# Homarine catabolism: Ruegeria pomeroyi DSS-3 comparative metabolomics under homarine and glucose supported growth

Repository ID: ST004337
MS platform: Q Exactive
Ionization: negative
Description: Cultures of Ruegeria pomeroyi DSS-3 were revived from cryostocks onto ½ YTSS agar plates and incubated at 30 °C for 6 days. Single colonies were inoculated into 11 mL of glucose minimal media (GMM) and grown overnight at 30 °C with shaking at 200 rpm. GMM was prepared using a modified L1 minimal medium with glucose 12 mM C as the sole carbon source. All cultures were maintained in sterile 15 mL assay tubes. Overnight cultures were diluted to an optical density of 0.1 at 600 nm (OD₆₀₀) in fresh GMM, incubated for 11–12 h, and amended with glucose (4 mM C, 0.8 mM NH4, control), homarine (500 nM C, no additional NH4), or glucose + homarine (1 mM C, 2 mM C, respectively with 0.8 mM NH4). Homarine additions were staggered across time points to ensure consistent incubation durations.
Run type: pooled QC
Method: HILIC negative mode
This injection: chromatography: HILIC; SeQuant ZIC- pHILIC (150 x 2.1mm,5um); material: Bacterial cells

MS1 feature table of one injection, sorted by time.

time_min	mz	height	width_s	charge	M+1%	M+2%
8.39	124.051	2.8e5	5	-	-	-
8.39	108.019	2.5e5	4	-	-	-
8.39	84.019	2.4e5	4	-	-	-
8.39	173.082	2.3e5	4	-	-	-
8.39	202.073	2.3e5	6	-	-	-
8.39	200.094	2.3e5	5	-	-	-
8.39	225.089	2.2e5	5	-	-	-
8.39	149.046	2.1e5	4	-	-	-
8.39	162.066	2.0e5	7	-	-	-
8.39	146.071	2.0e5	5	-	-	-
8.39	177.077	1.9e5	6	-	-	-
8.39	134.071	1.9e5	4	-	-	-
8.39	108.055	1.8e5	5	-	-	-
8.39	189.077	1.7e5	8	-	-	-
8.39	97.039	1.5e5	6	-	-	-
8.39	184.062	1.5e5	4	-	-	-
8.39	201.078	1.1e5	6	-	-	-
8.39	152.046	1.1e5	4	-	-	-
8.39	162.078	1.0e5	12	-	-	-
8.39	164.046	9.9e4	18	-	-	-
8.39	113.034	9.8e4	12	-	-	-
8.39	90.970	9.7e4	5	-	-	-
8.39	140.045	9.5e4	4	-	-	-
8.39	94.029	9.0e4	13	-	-	-
8.39	191.093	8.6e4	10	-	-	-
8.39	127.050	8.3e4	6	-	-	-
8.39	126.030	8.0e4	9	-	-	-
8.39	150.030	5.5e4	9	-	-	-
8.39	98.035	5.4e4	6	-	-	-
8.41	442.866	4.1e4	8	-	-	-
8.42	364.889	2.2e5	13	1	18	48
8.42	287.911	1.6e5	13	-	-	-
8.42	268.901	8.2e4	10	-	-	-
8.42	119.060	3.7e4	11	-	-	-
8.44	61.017	1.3e5	5	-	-	-
8.44	123.901	7.6e4	22	-	-	-
8.44	290.906	4.2e4	50	-	-	-
8.44	311.169	3.6e4	29	-	-	-
8.45	168.835	6.3e4	31	-	-	-
8.45	270.898	5.2e4	9	-	-	-
8.45	346.879	4.5e4	10	-	-	-
8.47	230.916	7.1e4	8	-	-	-
8.47	336.327	3.5e4	4	-	-	-
8.49	61.017	1.9e5	7	-	-	-
8.49	115.006	3.8e4	16	-	-	-
8.49	209.939	3.7e4	9	-	-	-
8.50	170.832	8.6e4	34	-	-	-
8.50	289.909	6.9e4	14	-	-	-
8.50	226.919	4.5e4	40	-	-	-
8.52	61.027	4.3e4	6	-	-	-
8.52	325.185	3.5e4	7	-	-	-
8.53	98.966	3.1e5	8	-	-	-
8.53	84.027	4.5e4	8	-	-	-
8.53	110.024	3.9e4	6	-	-	-
8.55	102.055	1.1e5	30	-	-	-
8.58	72.008	4.5e4	11	-	-	-
8.60	131.035	3.3e5	4	-	-	-
8.60	157.051	3.2e5	4	-	-	-
8.60	147.067	2.9e5	4	-	-	-
8.60	175.062	2.7e5	4	-	-	-
8.60	173.082	2.2e5	5	-	-	-
8.60	200.094	2.1e5	6	-	-	-
8.60	202.073	1.9e5	8	-	-	-
8.60	135.067	1.7e5	7	-	-	-
8.60	162.066	1.7e5	6	-	-	-
8.60	146.071	1.6e5	6	-	-	-
8.60	108.019	1.4e5	8	-	-	-
8.60	216.089	1.4e5	7	-	-	-
8.60	149.046	1.3e5	7	-	-	-
8.60	134.071	1.2e5	4	-	-	-
8.60	160.051	8.9e4	8	-	-	-
8.60	151.062	7.2e4	8	-	-	-
8.60	243.100	6.9e4	8	-	-	-
8.60	183.067	6.8e4	8	-	-	-
8.60	164.046	5.4e4	13	-	-	-
8.60	191.057	5.1e4	8	-	-	-
8.60	119.024	4.9e4	9	-	-	-
8.60	164.082	4.4e4	8	-	-	-
8.60	112.039	4.0e4	13	-	-	-
8.61	117.091	3.5e4	29	-	-	-
8.63	167.836	2.8e5	44	-	-	-
8.63	293.114	7.3e4	13	-	-	-
8.63	90.970	3.8e4	24	-	-	-
8.63	107.037	3.4e4	14	-	-	-
8.64	151.025	6.2e4	17	-	-	-
8.64	157.011	3.6e4	7	-	-	-
8.64	116.071	3.5e4	20	-	-	-
8.72	329.172	4.1e4	7	-	-	-
8.74	173.828	5.3e4	35	-	-	-
8.75	259.130	2.6e5	23	1	16	-
8.75	330.166	5.5e4	14	-	-	-
8.75	164.034	4.7e4	23	-	-	-
8.75	61.027	3.4e4	22	-	-	-
8.77	136.891	1.3e5	44	-	-	-
8.77	210.938	7.2e4	17	-	-	-
8.77	273.101	5.0e4	18	-	-	-
8.77	304.933	4.5e4	12	-	-	-
8.77	238.128	4.3e4	31	-	-	-
8.77	136.012	4.3e4	13	-	-	-
8.77	95.983	3.4e4	12	-	-	-
